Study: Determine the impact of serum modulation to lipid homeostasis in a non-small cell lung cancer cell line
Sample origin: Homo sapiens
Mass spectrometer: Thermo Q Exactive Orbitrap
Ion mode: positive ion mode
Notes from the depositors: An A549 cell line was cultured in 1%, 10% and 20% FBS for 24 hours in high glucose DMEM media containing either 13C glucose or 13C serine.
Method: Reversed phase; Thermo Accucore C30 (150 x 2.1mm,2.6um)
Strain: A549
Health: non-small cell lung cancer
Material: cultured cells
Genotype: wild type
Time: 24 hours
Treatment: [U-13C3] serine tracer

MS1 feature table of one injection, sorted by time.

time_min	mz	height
19.07	670.242	9.8e4
19.07	588.353	9.5e4
19.07	615.450	8.6e4
19.08	292.133	1.1e5
19.08	443.341	1.0e5
19.08	358.367	9.4e4
19.09	587.540	3.5e5
19.09	664.527	1.5e5
19.09	310.143	1.3e5
19.09	541.291	1.0e5
19.10	1100.274	1.1e5
19.10	588.317	1.1e5
19.10	240.232	1.0e5
19.10	760.464	9.4e4
19.10	556.297	9.4e4
19.11	285.242	6.8e5
19.11	874.311	2.8e5
19.11	914.663	2.3e5
19.11	579.438	2.1e5
19.11	847.641	1.8e5
19.11	1036.262	1.0e5
19.12	1164.286	1.1e5
19.12	394.196	1.0e5
19.13	698.255	6.9e5
19.13	891.337	2.9e5
19.14	723.599	7.4e5
19.14	1116.353	3.3e5
19.14	714.589	2.3e5
19.14	639.495	2.0e5
19.14	567.498	1.5e5
19.14	990.657	1.1e5
19.14	1378.325	9.6e4
19.15	790.513	3.4e5
19.15	1114.353	3.0e5
19.15	670.562	2.5e5
19.15	718.542	2.5e5
19.15	392.292	2.3e5
19.15	361.273	2.2e5
19.15	678.544	2.1e5
19.15	734.597	1.4e5
19.15	1335.078	1.4e5
19.15	538.163	1.2e5
19.15	283.121	1.0e5
19.15	250.038	9.8e4
19.15	465.216	9.6e4
19.16	339.289	6.7e5
19.16	801.648	4.2e5
19.16	784.560	3.6e5
19.16	804.588	2.4e5
19.16	672.489	2.1e5
19.16	484.282	1.8e5
19.16	972.248	1.5e5
19.16	285.100	1.5e5
19.16	406.138	1.2e5
19.16	940.680	1.0e5
19.16	1221.346	9.6e4
19.17	634.540	6.8e5
19.17	784.621	5.4e5
19.17	605.454	4.5e5
19.17	1115.354	3.4e5
19.17	631.470	2.3e5
19.17	612.556	2.1e5
19.17	524.540	1.7e5
19.17	716.200	1.4e5
19.17	1155.973	1.2e5
19.17	578.660	1.0e5
19.18	643.529	1.7e5
19.19	575.503	6.3e5
19.19	798.527	1.3e5
19.20	730.575	3.9e5
19.20	638.572	1.9e5
19.20	912.645	1.3e5
19.20	496.275	1.1e5
19.20	287.079	9.4e4
19.20	551.631	9.2e4
19.21	665.511	3.2e5
19.21	343.295	1.9e5
19.21	886.629	1.7e5
19.21	563.541	1.3e5
19.21	512.379	1.1e5
19.21	209.081	9.9e4
19.21	290.159	9.2e4
19.22	818.224	2.7e5
19.22	709.514	1.4e5
19.22	456.441	1.4e5
19.22	750.734	1.3e5
19.22	691.527	1.2e5
19.22	269.153	1.1e5
19.22	235.119	1.0e5
19.23	1131.294	4.4e5
19.23	686.571	4.2e5
19.23	892.669	3.9e5
19.23	604.349	1.5e5
19.23	512.416	1.2e5
19.24	287.200	8.9e4
19.25	849.656	1.6e5
19.25	322.175	9.8e4
19.25	616.530	9.7e4
19.26	1130.293	4.3e5
19.26	655.565	1.6e5
19.26	844.619	1.3e5
19.26	394.197	9.7e4
19.26	551.551	3.2e5
19.26	731.568	1.8e5
19.26	798.539	1.7e5
19.26	848.613	1.2e5
19.26	223.096	1.2e5
19.26	819.570	1.0e5
19.27	792.549	5.0e5
19.27	629.550	4.4e5
19.27	816.689	4.2e5
19.27	598.603	3.0e5
19.27	613.556	2.7e5
19.27	767.633	2.2e5
19.27	808.638	2.0e5
19.27	704.548	1.9e5
19.27	793.702	1.9e5
19.27	906.671	1.2e5
19.27	538.163	9.9e4
19.28	852.647	6.3e5
19.28	848.652	3.7e5
19.28	642.323	3.4e5
19.28	580.593	1.8e5
19.28	315.195	1.6e5
19.28	738.543	1.1e5
19.29	776.558	5.6e5
19.29	566.551	4.1e5
19.29	1378.091	1.2e5
19.29	360.362	1.1e5
19.29	240.232	9.6e4
19.29	357.066	9.5e4
19.30	674.504	4.8e5
19.30	807.634	4.3e5
19.30	766.612	3.6e5
19.30	548.540	2.5e5
19.30	630.554	2.3e5
19.30	596.328	1.4e5
19.30	484.348	1.0e5
19.30	1222.344	9.8e4
19.31	735.609	6.0e5
19.31	846.637	3.4e5
19.31	917.681	3.1e5
19.31	869.558	2.4e5
19.31	824.107	1.9e5
19.31	609.592	1.4e5
19.31	924.269	1.2e5
19.31	790.091	1.1e5
19.31	842.541	1.0e5
19.32	787.104	5.0e5
19.32	798.090	3.2e5
19.32	852.588	2.6e5
19.32	1204.904	1.6e5
19.32	781.620	1.5e5
19.32	1381.122	1.3e5
19.32	679.431	1.2e5
19.32	778.231	1.1e5
19.32	298.081	1.0e5
19.33	878.585	5.3e5
19.33	800.555	4.1e5
19.33	1193.913	2.2e5
19.33	337.273	1.2e5
19.34	636.556	6.6e5
19.34	811.098	5.2e5
19.34	868.557	3.6e5
19.34	818.642	2.9e5
19.34	1026.714	2.6e5
19.34	801.112	1.9e5
19.34	698.359	1.8e5
19.34	728.603	1.7e5
19.34	1194.413	1.6e5
19.34	326.129	1.1e5
19.34	756.553	1.0e5
19.34	343.105	9.7e4
19.35	813.116	3.5e5
19.35	895.574	2.3e5
19.35	853.590	1.8e5
19.35	200.308	1.5e5
19.35	852.568	1.5e5
19.35	1180.401	1.1e5
19.35	563.533	1.1e5
19.36	916.678	4.2e5
19.36	742.536	1.4e5
19.36	319.284	1.1e5
19.36	465.215	1.1e5
19.36	310.143	1.0e5
19.37	834.654	5.0e5
19.37	1070.327	2.5e5
19.37	637.558	2.4e5
19.37	1094.868	1.3e5
19.37	572.306	1.1e5
19.38	794.564	5.2e5
19.38	631.565	4.0e5
19.38	200.950	3.1e5
19.38	879.588	2.2e5
19.38	788.336	1.9e5
19.38	684.577	1.8e5
19.38	579.534	1.7e5
19.38	836.658	1.5e5
19.38	596.222	1.4e5
19.38	604.348	1.4e5
19.38	292.133	1.4e5
19.38	805.358	1.1e5
19.38	804.488	1.0e5
19.39	712.338	2.1e5
19.39	557.408	1.1e5
19.40	498.363	3.3e5
19.40	419.315	1.2e5
19.40	972.249	1.2e5
19.40	984.667	1.0e5
19.41	804.588	7.4e5
19.41	791.535	2.8e5
19.41	784.528	2.1e5
19.41	512.416	1.4e5
19.41	848.629	1.3e5
19.41	1095.871	1.2e5
19.41	924.270	1.1e5
19.41	520.436	8.6e4
19.42	712.587	3.6e5
19.42	661.559	1.9e5
19.42	275.258	1.2e5
19.42	694.328	1.2e5
19.42	1347.673	1.0e5
19.43	716.200	1.1e5
19.43	240.232	1.0e5
19.44	822.600	5.6e5
19.44	790.532	5.5e5
19.44	835.657	3.1e5
19.44	322.077	1.9e5
19.44	596.328	1.4e5
19.44	1036.261	1.2e5
19.44	268.978	1.1e5
19.44	588.316	1.1e5
19.44	1163.356	8.6e4
19.45	691.527	1.8e5
19.45	577.126	1.5e5
19.45	786.533	1.4e5
19.45	817.212	1.4e5
19.45	893.778	1.2e5
19.45	600.467	1.1e5
19.46	600.520	2.0e5
19.46	815.212	1.9e5
19.46	808.664	1.5e5
19.46	806.568	1.2e5
19.46	484.348	1.2e5
19.46	322.186	9.8e4
19.46	359.028	9.6e4
19.46	450.233	9.2e4
19.46	538.162	8.9e4
19.46	519.489	8.8e4
19.46	776.557	5.6e5
19.46	824.607	4.1e5
19.46	792.538	3.2e5
19.46	860.271	1.6e5
19.46	861.273	1.4e5
19.46	724.526	1.2e5
19.46	1314.310	1.1e5
19.46	357.067	1.0e5
19.46	369.428	9.6e4
19.46	397.237	9.5e4
19.46	497.259	9.3e4
19.47	613.555	1.5e5
19.47	248.059	1.4e5
19.47	843.656	1.4e5
19.47	816.689	1.1e5
19.47	424.363	1.0e5
19.47	563.534	9.5e4
19.47	329.211	9.3e4
19.48	977.314	3.8e5
19.48	960.287	1.7e5
19.48	850.624	9.3e4
19.49	738.541	2.1e5
19.49	522.204	1.2e5
19.49	512.379	1.2e5
19.49	808.620	1.1e5
19.49	538.538	1.0e5
19.49	848.613	1.0e5
19.49	465.216	9.6e4
19.50	1188.373	2.4e5
19.50	825.614	1.4e5
19.50	403.232	1.2e5
19.50	778.232	9.0e4
19.51	641.511	1.7e5
19.51	798.539	1.4e5
19.51	700.573	9.6e4
19.52	572.524	3.9e5
19.52	837.683	2.4e5
19.52	642.545	2.0e5
19.53	818.566	1.3e5
19.53	663.576	9.4e4
19.53	1281.839	9.3e4
19.54	577.480	1.9e5
19.54	537.489	1.3e5
19.54	709.515	1.2e5
19.55	563.504	1.9e5
19.55	325.273	1.3e5
19.55	385.273	1.1e5
19.55	269.190	9.4e4
19.55	589.519	9.2e4
19.55	443.341	9.0e4
19.55	360.362	8.7e4
19.56	1207.312	2.3e5
19.56	808.639	1.4e5
19.56	738.735	1.1e5
19.56	549.417	9.5e4
19.57	624.556	4.9e5
19.57	629.512	2.0e5
19.57	786.638	2.0e5
19.57	632.607	1.9e5
19.57	586.544	1.5e5
19.57	607.521	1.2e5
19.58	316.289	6.9e5
19.58	602.566	2.4e5
19.58	1194.065	1.2e5
19.59	624.502	5.5e5
19.59	1204.313	3.1e5
19.59	614.179	8.7e4
19.60	631.603	4.0e5
19.60	552.572	9.5e4
19.60	413.121	9.1e4
19.61	772.275	4.6e5
19.61	348.201	2.7e5
19.61	719.544	1.4e5
19.61	355.368	9.1e4
19.62	714.588	2.5e5
19.62	833.702	1.3e5
19.62	763.416	8.5e4
19.63	800.644	2.1e5
19.63	892.243	1.6e5
19.63	908.650	1.0e5
19.64	685.436	1.4e5
19.64	888.646	1.1e5
19.65	537.395	1.1e5
19.65	304.248	8.5e4
19.66	802.573	2.5e5
19.66	329.157	1.1e5
19.66	764.749	9.2e4
19.66	707.543	9.1e4
19.67	767.940	1.2e5
19.67	271.115	8.9e4
19.68	761.654	5.2e5
19.68	798.540	1.2e5
19.68	500.468	1.0e5
19.68	450.233	1.0e5
19.69	587.549	7.4e5
19.69	830.684	3.6e5
19.69	821.652	2.7e5
19.69	310.310	1.7e5
19.69	757.589	1.3e5
19.69	666.688	9.9e4
19.70	831.688	3.6e5
19.70	505.423	1.6e5
19.70	282.279	1.3e5
19.70	483.441	1.0e5
19.71	649.517	6.1e5
19.71	610.625	3.6e5
19.71	662.573	3.5e5
19.71	627.534	3.3e5
19.71	667.528	1.8e5
19.71	1144.346	1.2e5
19.71	734.739	1.1e5
19.71	637.559	8.7e4
19.72	810.636	1.1e5
19.73	804.590	2.0e5
19.73	832.694	1.4e5
19.74	847.641	1.9e5
19.74	1265.844	1.2e5
19.75	850.630	1.0e5
19.76	361.274	3.1e5
19.77	618.546	4.4e5
19.77	686.572	3.0e5
19.77	623.501	2.9e5
19.77	332.331	9.0e4
19.77	269.069	8.5e4
19.77	549.536	3.8e5
19.77	691.527	1.6e5
19.77	552.516	1.1e5
19.77	535.502	9.7e4
19.78	798.602	6.2e5
19.78	846.637	3.3e5
19.78	694.707	2.7e5
19.78	826.688	1.0e5
19.79	480.514	4.7e5
19.79	369.352	8.6e4
19.80	550.539	1.4e5
19.80	778.572	1.1e5
19.81	506.530	5.9e5
19.81	359.028	1.1e5
19.82	829.652	6.7e5
19.82	756.591	6.2e5
19.82	1262.391	2.0e5
19.82	947.285	1.1e5
19.82	889.235	1.0e5
19.82	891.233	9.9e4
19.82	493.460	9.8e4
19.82	590.229	9.7e4
19.82	393.297	9.3e4
19.82	922.771	9.0e4
19.82	365.106	8.8e4
19.83	825.685	3.6e5
19.83	850.665	2.0e5
